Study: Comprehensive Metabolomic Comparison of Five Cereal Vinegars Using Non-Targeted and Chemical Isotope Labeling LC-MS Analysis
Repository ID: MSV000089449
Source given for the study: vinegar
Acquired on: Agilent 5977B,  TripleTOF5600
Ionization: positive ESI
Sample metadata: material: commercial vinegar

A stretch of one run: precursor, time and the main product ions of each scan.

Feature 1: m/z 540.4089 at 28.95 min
540.4127 100
157.1221 56
523.3675 52
57.0362 36
523.3943 35
215.1596 25
283.0544 23
99.0808 21
273.2057 15
115.0760 12
101.0982 11
349.2502 10
175.1329 9
117.0927 8
59.0524 7
309.2269 4
233.1749 3

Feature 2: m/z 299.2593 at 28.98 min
283.0471 100
250.9845 51
267.0185 42
192.9962 19
207.0380 13
248.9860 12
209.0319 9
57.0732 9
197.0125 9
179.0024 8
281.0515 8
268.9946 8
267.0362 8
91.0522 7
137.1328 7
73.0557 5
121.0726 5
67.0581 5

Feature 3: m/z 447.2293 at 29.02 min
447.2230 100
149.0229 34
383.1594 14
207.0381 10
365.1522 5
71.0939 2

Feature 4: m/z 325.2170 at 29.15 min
280.0925 100
73.0670 39
131.1069 30
84.9620 23
279.0936 20
262.9973 17
170.9167 16
135.0746 15
206.9881 15
184.8820 14
167.0672 14
82.9927 13
152.8362 13
202.0444 11
182.8679 11
158.9355 10
156.8890 10
149.0181 10

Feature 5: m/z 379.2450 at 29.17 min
301.2052 100
343.2206 71
277.1153 64
248.9524 61

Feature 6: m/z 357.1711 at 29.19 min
297.1142 100
241.0864 84
115.0432 71
339.1548 59
213.0870 44
321.1395 36
172.9908 26
269.0055 26
223.8244 24
133.0584 23
202.9978 23
273.0345 20
129.0679 18
165.0715 15
57.0732 15
73.0461 14
265.1579 13
235.0700 12

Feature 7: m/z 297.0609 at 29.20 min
281.0522 100
248.9857 57
265.0172 48
191.0012 26
148.0258 22
207.0297 17
116.0517 17
205.0118 13
88.0215 12
192.9754 11
73.0477 9
178.9987 8
162.9668 8
59.9927 8
246.9933 7
205.0218 5
133.0101 4
164.9833 4

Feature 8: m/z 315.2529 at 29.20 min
58.0695 100
86.0957 84
227.0428 74
79.0587 70
187.1088 54
159.1162 49
121.1034 32
230.9702 30
201.0018 28
273.1182 16
71.0830 8

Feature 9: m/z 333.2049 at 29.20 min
166.9616 100
118.0794 80
234.9821 43
79.0543 42
232.8323 14
98.9801 9

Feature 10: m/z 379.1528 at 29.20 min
93.0688 100
248.9355 55

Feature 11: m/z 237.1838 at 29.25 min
132.9041 100
165.9017 54
195.9111 53
91.0538 48
133.9148 42
149.9082 38
55.9366 35
149.0243 31
131.0872 30
150.9116 29
181.1247 23
57.0760 21
56.9684 21
177.9134 19
205.0537 16
192.0893 16
160.9086 14
154.8959 14

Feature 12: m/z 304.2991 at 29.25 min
304.2950 100
172.8662 99
128.8740 51
143.8583 51
113.0569 48
91.0557 35
144.8663 34
72.9372 28
212.2351 22
217.8787 18
156.8953 15
145.8627 15
227.0184 14
188.8649 12
184.8582 12
262.8510 10
222.8584 9
84.9557 8
